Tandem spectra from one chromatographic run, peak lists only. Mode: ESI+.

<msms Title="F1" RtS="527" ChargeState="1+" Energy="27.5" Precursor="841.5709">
<productMz>91.948 91.954 118.878 184.074 600.643 697.614</productMz>
<I>59 100 27 36 24 28</I>
</msms>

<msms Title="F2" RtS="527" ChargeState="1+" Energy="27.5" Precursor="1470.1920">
<productMz>184.074 617.213 641.200 765.946 1015.479 1055.928 1288.740</productMz>
<I>100 6 6 6 5 6 5</I>
</msms>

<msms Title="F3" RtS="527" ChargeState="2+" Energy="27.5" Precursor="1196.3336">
<productMz>198.090 207.963 218.750 233.117 242.460 266.013 313.274 348.901 464.089 501.369 599.501 621.488 622.492 623.499 745.480 746.481 804.559 805.556 1036.941 1705.702</productMz>
<I>5 4 5 5 4 4 9 6 6 5 12 100 70 10 51 37 45 40 7 7</I>
</msms>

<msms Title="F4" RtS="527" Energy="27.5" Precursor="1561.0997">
<productMz>146.982 178.858 184.074 621.487 695.469 745.486 754.537 804.563</productMz>
<I>24 9 32 100 19 33 18 25</I>
</msms>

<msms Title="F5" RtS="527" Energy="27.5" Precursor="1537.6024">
<productMz>125.000 146.982 184.074 198.090 549.486 550.491 571.471 572.475 621.488 622.490 695.459 696.463 745.478 746.485 754.530 755.540 804.552 805.546</productMz>
<I>4 53 100 5 11 6 24 19 44 32 9 12 15 13 9 6 10 8</I>
</msms>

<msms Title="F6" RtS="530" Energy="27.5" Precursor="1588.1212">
<productMz>146.982 184.074 198.090 621.487 622.491 623.493 745.483 746.483 747.492 804.554 805.558 806.561</productMz>
<I>15 100 5 36 35 10 12 10 4 8 8 5</I>
</msms>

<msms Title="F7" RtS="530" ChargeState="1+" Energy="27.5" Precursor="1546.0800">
<productMz>184.074 782.571</productMz>
<I>100 4</I>
</msms>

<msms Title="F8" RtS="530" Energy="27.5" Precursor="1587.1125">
<productMz>146.982 184.073 198.090 313.276 489.241 599.506 600.512 621.487 622.490 745.480 746.482 804.553 805.556</productMz>
<I>32 7 5 5 5 10 5 100 61 37 21 30 18</I>
</msms>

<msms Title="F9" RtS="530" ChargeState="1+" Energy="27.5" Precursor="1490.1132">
<productMz>184.074 185.077</productMz>
<I>100 6</I>
</msms>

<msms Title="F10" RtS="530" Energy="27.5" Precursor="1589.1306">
<productMz>146.982 184.074 621.487 622.489</productMz>
<I>5 100 9 7</I>
</msms>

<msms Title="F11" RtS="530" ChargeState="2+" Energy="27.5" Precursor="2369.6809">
<productMz>599.501 621.487 622.490 623.496 647.506 745.480 746.483 747.487 782.574 796.594 804.554 805.557 806.555 830.570 1587.117</productMz>
<I>8 100 40 6 5 69 28 5 4 4 100 45 9 4 5</I>
</msms>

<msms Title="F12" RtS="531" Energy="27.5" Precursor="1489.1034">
<productMz>184.074 185.077</productMz>
<I>100 7</I>
</msms>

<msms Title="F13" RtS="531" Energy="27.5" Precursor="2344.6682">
<productMz>184.074 198.090 313.275 549.487 571.471 597.487 599.505 621.487 621.588 622.490 623.492 647.506 695.465 745.481 746.484 754.542 782.577 804.554 805.560</productMz>
<I>77 14 5 4 8 7 10 100 6 34 7 4 11 45 17 12 4 42 20</I>
</msms>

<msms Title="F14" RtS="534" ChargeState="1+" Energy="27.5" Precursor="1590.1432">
<productMz>184.074</productMz>
<I>100</I>
</msms>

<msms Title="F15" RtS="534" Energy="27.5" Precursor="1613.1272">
<productMz>146.982 184.074 198.090 313.274 428.217 599.510 621.487 622.491 625.525 647.503 647.601 648.506 745.482 746.485 771.500 772.501 804.555 805.557 830.571 831.567 946.835 999.672</productMz>
<I>50 18 6 6 5 10 84 49 8 100 6 52 34 18 33 22 23 12 22 19 6 5</I>
</msms>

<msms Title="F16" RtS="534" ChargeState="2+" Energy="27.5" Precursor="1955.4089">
<productMz>571.477 597.489 599.403 621.485 622.493 647.507 673.009 695.466 721.482 745.483 746.493 747.511 754.538 780.555 782.571 783.570 804.554 805.558 808.589 1564.126 2209.066 2725.397</productMz>
<I>8 12 7 67 36 14 7 12 23 48 24 7 7 18 100 25 72 46 10 19 9 8</I>
</msms>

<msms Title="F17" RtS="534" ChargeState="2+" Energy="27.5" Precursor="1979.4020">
<productMz>313.274 597.485 599.507 621.488 622.492 623.494 647.501 648.508 721.480 745.481 746.484 747.485 771.496 772.499 780.558 782.573 804.554 805.557 806.564 830.568 831.572 1586.144</productMz>
<I>5 6 7 100 42 8 21 6 7 64 33 7 11 6 9 14 90 42 10 19 9 5</I>
</msms>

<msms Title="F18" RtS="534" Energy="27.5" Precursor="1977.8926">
<productMz>146.982 184.074 198.089 599.503 621.487 622.492 647.509 745.480 746.485 771.495 804.552 805.559 1620.191</productMz>
<I>17 27 8 5 100 22 7 40 11 5 41 8 5</I>
</msms>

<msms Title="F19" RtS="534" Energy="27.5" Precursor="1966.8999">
<productMz>146.982 184.074 198.089 313.275 597.490 599.504 621.487 622.491 623.496 647.505 648.510 745.480 746.481 782.572 804.556 805.556</productMz>
<I>20 100 8 5 4 5 71 24 5 9 6 26 11 5 28 9</I>
</msms>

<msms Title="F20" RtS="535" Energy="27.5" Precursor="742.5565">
<productMz>86.097 91.953 184.074</productMz>
<I>4 17 100</I>
</msms>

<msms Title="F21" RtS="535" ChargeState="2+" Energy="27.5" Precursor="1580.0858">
<productMz>230.727 297.738 526.328 621.486 622.490 631.075 745.479 805.543 848.711 2116.489</productMz>
<I>39 43 100 87 52 48 55 73 56 54</I>
</msms>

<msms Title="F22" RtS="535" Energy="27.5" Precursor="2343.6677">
<productMz>184.074 185.076 198.091 261.031 490.243 524.684 621.488 622.495 647.495 745.479 771.492 804.562 805.559 1811.395</productMz>
<I>100 7 4 4 6 5 52 13 6 21 6 22 10 7</I>
</msms>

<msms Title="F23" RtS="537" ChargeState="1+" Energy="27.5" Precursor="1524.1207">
<productMz>184.074</productMz>
<I>100</I>
</msms>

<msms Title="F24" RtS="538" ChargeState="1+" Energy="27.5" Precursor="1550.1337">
<productMz>184.074</productMz>
<I>100</I>
</msms>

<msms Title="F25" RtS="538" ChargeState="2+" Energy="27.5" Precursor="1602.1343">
<productMz>507.831 526.336 598.495 621.487 622.493 623.494 647.503 648.510 745.477 746.487 771.500 772.508 782.575 804.559 805.562 806.572 808.586 820.571 830.569 831.572 924.163 981.630</productMz>
<I>12 27 11 68 31 12 100 44 35 16 34 14 25 34 16 13 21 12 55 33 10 10</I>
</msms>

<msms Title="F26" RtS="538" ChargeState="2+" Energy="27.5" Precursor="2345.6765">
<productMz>597.489 598.491 621.488 622.491 647.505 648.504 695.462 721.477 722.485 745.480 746.485 754.533 771.497 780.555 781.559 782.570 804.554 805.558 806.563 808.584 830.571 831.577</productMz>
<I>52 12 90 35 30 10 10 42 10 63 17 11 18 71 24 18 100 40 8 8 35 12</I>
</msms>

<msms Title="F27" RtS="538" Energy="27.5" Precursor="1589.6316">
<productMz>184.074 647.503</productMz>
<I>100 6</I>
</msms>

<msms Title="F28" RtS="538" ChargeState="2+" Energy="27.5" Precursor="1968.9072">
<productMz>597.486 598.492 621.488 622.492 647.504 648.504 721.479 722.482 745.480 746.475 758.573 771.492 772.493 780.553 781.557 782.569 783.574 804.555 805.557 808.587 830.570 831.576</productMz>
<I>60 36 85 48 84 35 49 33 67 32 22 47 27 100 37 67 20 63 54 24 64 47</I>
</msms>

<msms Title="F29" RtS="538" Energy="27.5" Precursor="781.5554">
<productMz>86.097 91.954 146.982 184.074 576.509 597.486 598.491 722.481</productMz>
<I>26 4 74 100 14 5 35 7</I>
</msms>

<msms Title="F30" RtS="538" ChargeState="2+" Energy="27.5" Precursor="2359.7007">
<productMz>597.488 598.490 621.488 622.490 623.496 647.504 648.504 721.481 722.482 745.482 746.484 771.497 772.491 780.553 781.557 782.565 804.553 805.559 806.563 808.588 830.571 831.571</productMz>
<I>67 25 74 39 12 70 29 56 19 48 29 42 12 100 48 21 66 40 14 13 71 33</I>
</msms>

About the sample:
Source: Mus musculus
MS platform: Thermo Q Exactive Orbitrap
Treatment: vehicle
Material: blood plasma
Medium: linoleic acid-enriched diet
Run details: diet: LA; chromatography: Reversed phase; Thermo Acclaim C30 (150 x 2.1mm,3um)
Dataset: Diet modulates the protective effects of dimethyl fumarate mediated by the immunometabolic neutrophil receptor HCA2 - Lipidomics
